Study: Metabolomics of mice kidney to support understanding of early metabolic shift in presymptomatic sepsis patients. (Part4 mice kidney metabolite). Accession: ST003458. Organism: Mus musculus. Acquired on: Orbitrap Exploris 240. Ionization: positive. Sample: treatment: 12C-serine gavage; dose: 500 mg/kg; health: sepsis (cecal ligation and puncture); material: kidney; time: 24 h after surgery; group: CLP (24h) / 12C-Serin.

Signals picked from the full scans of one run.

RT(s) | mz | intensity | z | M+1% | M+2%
391 | 616.331 | 3.2e6 | 1 | 32 | -
392 | 265.155 | 3.9e7 | 1 | 15 | -
392 | 243.170 | 7.7e6 | - | - | -
392 | 387.260 | 3.8e6 | 1 | 15 | -
392 | 287.137 | 3.0e6 | - | - | -
392 | 409.724 | 4.7e6 | 2 | 44 | -
392 | 660.602 | 3.9e6 | - | - | -
392 | 386.719 | 3.0e6 | 2 | 36 | -
393 | 274.176 | 5.2e6 | - | - | -
393 | 636.826 | 4.7e6 | 2 | 61 | -
394 | 738.715 | 2.8e6 | 3 | 126 | -
394 | 347.172 | 3.4e6 | - | - | -
394 | 233.150 | 3.0e6 | - | - | -
394 | 369.153 | 2.8e6 | - | - | -
395 | 231.170 | 3.1e7 | 1 | 12 | -
395 | 251.139 | 9.8e6 | 1 | 15 | -
395 | 304.166 | 7.5e6 | 1 | 17 | -
395 | 656.349 | 4.9e6 | 2 | 69 | -
395 | 332.218 | 3.6e6 | - | - | -
395 | 432.281 | 3.3e6 | 1 | 18 | -
395 | 260.161 | 3.0e6 | - | - | -
396 | 243.170 | 8.5e6 | 1 | 14 | -
396 | 371.235 | 5.0e6 | 2 | 41 | -
396 | 267.168 | 4.1e6 | - | - | -
396 | 329.150 | 3.7e6 | - | - | -
396 | 245.186 | 7.0e7 | 1 | 12 | 1
396 | 647.825 | 1.1e7 | 2 | 72 | -
396 | 489.365 | 8.1e6 | 1 | 25 | -
396 | 346.234 | 7.0e6 | 1 | 19 | -
396 | 86.096 | 4.3e6 | - | - | -
396 | 415.219 | 3.1e6 | 1 | 17 | -
397 | 418.209 | 3.1e7 | 1 | 21 | 3
397 | 440.191 | 1.5e7 | 1 | 22 | -
397 | 373.281 | 8.9e6 | 1 | 18 | -
397 | 274.176 | 6.5e6 | 1 | 14 | -
397 | 662.388 | 5.0e6 | - | - | -
397 | 336.192 | 4.8e6 | 1 | 20 | -
398 | 401.287 | 1.8e7 | 1 | 19 | -
398 | 233.150 | 7.5e6 | 1 | 12 | -
398 | 518.801 | 3.0e6 | 2 | 61 | -
398 | 794.921 | 2.8e6 | 2 | 90 | -
398 | 671.446 | 5.4e6 | 1 | 33 | -
398 | 194.081 | 2.8e6 | - | - | -
399 | 377.146 | 4.1e6 | 1 | 18 | -
400 | 663.330 | 7.2e6 | 2 | 76 | -
400 | 328.223 | 3.2e6 | 1 | 17 | -
400 | 668.875 | 3.1e6 | 2 | 67 | -
400 | 316.223 | 9.3e6 | 1 | 18 | -
400 | 375.203 | 7.5e6 | 1 | 23 | -
400 | 604.985 | 6.6e6 | 3 | 102 | -
401 | 238.099 | 1.3e7 | 1 | 12 | 34
401 | 734.431 | 3.5e6 | 2 | 70 | -
402 | 245.186 | 1.0e8 | 1 | 13 | 1
402 | 217.155 | 2.8e7 | 1 | 10 | -
402 | 489.365 | 1.3e7 | 1 | 28 | -
402 | 430.244 | 7.7e6 | 1 | 23 | -
402 | 219.113 | 6.8e6 | - | - | -
402 | 461.334 | 6.0e6 | - | - | -
402 | 202.086 | 5.3e6 | - | - | -
402 | 86.096 | 5.1e6 | - | - | -
402 | 267.168 | 5.0e6 | 1 | 13 | -
402 | 146.118 | 4.8e6 | - | - | -
402 | 511.347 | 4.5e6 | - | - | -
402 | 267.134 | 3.4e6 | - | - | -
402 | 711.926 | 3.3e6 | 2 | 73 | -
402 | 297.127 | 8.0e6 | 1 | 14 | -
402 | 263.139 | 4.9e6 | 1 | 15 | -
402 | 582.810 | 4.2e6 | - | - | -
402 | 776.410 | 3.6e6 | 3 | 123 | -
402 | 582.559 | 3.3e6 | 2 | 92 | -
402 | 221.111 | 2.9e6 | - | - | -
402 | 332.218 | 2.8e6 | - | - | -
404 | 247.165 | 8.1e6 | 1 | 10 | -
404 | 257.150 | 4.8e6 | 1 | 13 | -
404 | 275.160 | 4.0e6 | 1 | 13 | -
404 | 318.181 | 6.0e6 | 1 | 19 | -
404 | 407.265 | 6.0e6 | 1 | 22 | -
405 | 263.142 | 7.2e6 | - | - | -
405 | 492.318 | 5.3e6 | 1 | 28 | -
405 | 494.779 | 3.0e6 | 2 | 56 | -
405 | 251.139 | 1.3e7 | 1 | 14 | -
406 | 279.170 | 2.9e7 | 1 | 16 | -
407 | 362.208 | 5.8e6 | 1 | 21 | -
407 | 281.150 | 5.7e6 | - | - | -
407 | 677.379 | 4.5e6 | 2 | 76 | -
407 | 359.164 | 3.2e6 | 1 | 18 | -
407 | 516.267 | 2.9e6 | 1 | 24 | -
407 | 530.330 | 3.6e6 | 1 | 27 | -
407 | 572.814 | 2.8e6 | 2 | 66 | -
408 | 401.276 | 1.2e7 | 1 | 22 | 3
408 | 423.258 | 3.1e6 | 1 | 21 | -
408 | 542.786 | 2.8e6 | 2 | 57 | -
409 | 330.239 | 1.3e7 | 1 | 17 | -
409 | 277.158 | 9.9e6 | 1 | 12 | 4
409 | 352.221 | 5.3e6 | 1 | 16 | -
409 | 472.765 | 3.5e6 | 2 | 47 | -
409 | 318.181 | 1.4e7 | 1 | 19 | -
411 | 604.010 | 5.8e6 | 3 | 106 | -
411 | 572.341 | 3.6e6 | 1 | 29 | -
411 | 279.170 | 3.1e7 | 1 | 16 | 1
